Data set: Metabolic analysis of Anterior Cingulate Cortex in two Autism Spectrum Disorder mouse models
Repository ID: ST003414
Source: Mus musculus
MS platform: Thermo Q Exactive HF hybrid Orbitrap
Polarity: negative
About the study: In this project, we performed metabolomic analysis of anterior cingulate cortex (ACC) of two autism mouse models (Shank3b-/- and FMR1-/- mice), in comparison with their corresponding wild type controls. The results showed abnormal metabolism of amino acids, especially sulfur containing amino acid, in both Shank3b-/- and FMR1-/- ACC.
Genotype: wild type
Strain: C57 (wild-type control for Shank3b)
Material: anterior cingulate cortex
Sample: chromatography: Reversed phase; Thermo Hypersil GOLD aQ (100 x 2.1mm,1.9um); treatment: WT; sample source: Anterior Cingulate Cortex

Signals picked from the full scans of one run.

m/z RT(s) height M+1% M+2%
235.0389 124 1.6e5 - -
234.9081 124 1.4e5 - -
116.9513 125 1.9e5 11 -
116.9322 125 1.8e5 - -
235.9923 125 1.1e5 - -
236.0400 125 3.1e5 - -
235.9125 125 1.9e5 - -
234.9877 125 1.4e5 - -
116.9071 127 1.6e5 - -
235.0448 127 1.3e5 - -
359.0040 128 1.6e5 - -
191.9844 129 8.6e5 - -
360.0015 129 1.9e5 - -
303.0843 129 1.7e5 - -
110.0252 129 1.1e5 - -
306.0589 129 1.3e5 - -
371.9207 130 7.6e5 - -
410.9389 130 3.1e5 - -
234.9133 130 1.8e5 - -
279.0395 130 1.3e5 - -
360.9986 130 1.1e5 - -
546.8865 130 9.6e4 - -
244.0661 130 3.4e5 13 -
357.9049 131 1.1e5 - -
121.0300 131 6.8e5 - -
235.9599 132 2.2e5 - -
414.9307 132 1.2e5 - -
116.9315 132 2.3e5 - -
175.9631 132 1.5e5 - -
217.0036 133 6.9e5 - -
413.9321 133 2.3e5 - -
208.9507 133 5.7e5 - -
411.9368 133 5.3e5 - -
190.9864 133 1.9e5 - -
486.8652 133 1.1e5 - -
177.9687 133 1.1e6 - -
221.9587 133 9.1e5 - -
116.9519 133 1.7e5 13 -
220.9607 134 4.2e5 - -
176.9709 134 1.6e5 - -
355.9102 135 2.7e5 - -
368.9280 136 6.6e5 - -
248.0238 137 9.4e4 - -
306.0502 137 7.8e5 - -
293.0323 137 1.8e5 - -
441.9974 137 1.4e5 39 -
483.0106 137 1.3e5 - -
308.0527 137 1.1e5 - -
176.9507 138 2.0e5 - -
116.9215 138 4.2e5 - -
378.1214 138 1.4e5 - -
440.9996 138 1.0e5 - -
238.9133 138 8.7e5 - -
308.0450 138 2.2e5 - -
246.0288 138 2.1e5 - -
212.0910 139 2.0e5 - -
240.9689 139 2.7e5 - -
247.0266 139 3.4e5 - -
229.0393 139 2.1e5 - -
130.0822 139 9.6e4 - -
116.9056 141 2.0e5 - -
236.0364 141 2.3e5 - -
235.0382 141 1.5e5 - -
373.9184 141 1.3e5 - -
236.0430 142 2.2e5 - -
116.9072 142 1.6e5 - -
235.0448 142 1.3e5 - -
238.9694 142 9.5e5 - -
235.9881 142 2.3e5 - -
234.9899 142 1.4e5 - -
235.9121 144 2.4e5 - -
211.9199 144 4.2e5 - -
237.9731 144 2.3e5 - -
412.9343 145 3.8e5 - -
236.0390 145 3.1e5 - -
235.0408 145 1.9e5 - -
116.9518 145 1.8e5 - -
235.9050 145 1.9e5 - -
234.9076 145 1.2e5 - -
487.8630 145 9.4e4 - -
446.9058 147 1.3e5 - -
176.9612 147 1.2e5 - -
447.9037 148 3.0e5 - -
356.9078 148 2.7e5 - -
207.9529 148 1.2e5 - -
235.9561 148 1.0e5 - -
372.9195 149 1.9e5 - -
236.0426 150 2.8e5 - -
235.0447 150 1.7e5 - -
116.9529 150 1.5e5 - -
116.9070 150 1.4e5 - -
218.1040 150 5.5e5 - -
116.9056 150 1.6e5 - -
235.0383 152 1.3e5 - -
235.9125 153 1.8e5 - -
234.9150 153 1.1e5 - -
236.0436 155 2.0e5 - -
235.0455 155 1.2e5 - -
271.9411 155 1.0e6 - -
236.0367 155 2.4e5 - -
